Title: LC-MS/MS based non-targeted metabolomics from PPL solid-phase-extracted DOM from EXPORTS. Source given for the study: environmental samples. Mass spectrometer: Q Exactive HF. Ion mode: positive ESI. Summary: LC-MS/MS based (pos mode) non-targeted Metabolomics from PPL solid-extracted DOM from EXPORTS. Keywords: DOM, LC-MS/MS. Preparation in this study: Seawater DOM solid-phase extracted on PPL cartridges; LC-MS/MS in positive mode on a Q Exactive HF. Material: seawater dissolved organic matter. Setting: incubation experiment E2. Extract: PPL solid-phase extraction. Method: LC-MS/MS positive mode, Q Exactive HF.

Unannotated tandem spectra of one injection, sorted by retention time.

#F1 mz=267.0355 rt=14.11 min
# mass/charge	rel_int
73.0475	999
91.0579	999
114.0733	83
211.0273	78
227.0230	70
229.0016	379
229.7885	53
252.9831	284
265.0206	189
267.0351	196

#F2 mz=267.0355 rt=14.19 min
# mass/charge	rel_int
73.0475	997
91.0579	999
114.0735	52
211.0264	76
225.0424	77
227.0231	126
229.0018	350
247.0119	50
251.0036	96
252.9833	276
265.0201	252
267.0353	234

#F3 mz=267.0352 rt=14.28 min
# mass/charge	rel_int
73.0474	999
91.0578	962
114.0735	42
211.0267	65
225.0429	59
227.0227	112
229.0014	408
247.0119	86
251.0049	78
252.9832	278
265.0194	221
267.0352	206

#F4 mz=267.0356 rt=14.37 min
# mass/charge	rel_int
73.0475	971
91.0579	999
114.0740	59
190.9891	52
211.0274	53
220.9820	59
225.0437	60
227.0231	115
229.0016	397
247.0123	79
251.0045	69
252.9834	293
265.0200	208
267.0353	217

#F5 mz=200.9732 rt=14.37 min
# mass/charge	rel_int
72.0816	40
84.9604	51
128.1437	999
134.9993	43
162.9946	65
190.9885	195

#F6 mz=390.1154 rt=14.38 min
# mass/charge	rel_int
266.9995	73
267.0345	47
269.0161	50
283.0305	999
285.0103	45
285.0460	663
301.0420	79

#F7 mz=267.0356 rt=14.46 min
# mass/charge	rel_int
73.0474	999
91.0579	960
211.0272	72
219.7546	62
225.0430	49
227.0223	106
229.0017	362
247.0119	57
248.9895	44
251.0045	79
252.9834	288
265.0201	257
267.0349	198

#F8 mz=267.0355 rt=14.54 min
# mass/charge	rel_int
73.0474	999
91.0579	895
114.0735	57
211.0265	67
225.0422	50
227.0225	117
229.0019	416
247.0111	59
250.9708	49
251.0036	72
252.9830	271
265.0197	226
267.0351	203

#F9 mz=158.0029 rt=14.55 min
# mass/charge	rel_int
78.9977	156
97.0080	307
106.9923	415
125.0027	999
148.0182	51

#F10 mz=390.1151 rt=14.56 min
# mass/charge	rel_int
51.9602	44
56.0114	49
108.9884	54
171.0544	63
216.1898	56
283.0306	999
285.0458	535
364.0542	67

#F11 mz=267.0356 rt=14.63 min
# mass/charge	rel_int
57.9438	70
73.0474	943
91.0579	999
99.9800	111
112.0346	69
117.9907	330
136.0011	277
191.1893	83
203.8817	74
214.7642	74
227.0228	123
229.0015	288
247.0120	88
251.0051	83
252.9837	297
265.0206	261
267.0353	315

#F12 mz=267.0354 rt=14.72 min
# mass/charge	rel_int
73.0474	999
91.0579	880
114.0735	44
211.0271	65
225.0436	67
227.0228	88
229.0016	382
247.0122	52
248.9881	56
251.0042	91
252.9833	288
265.0199	184
267.0355	212
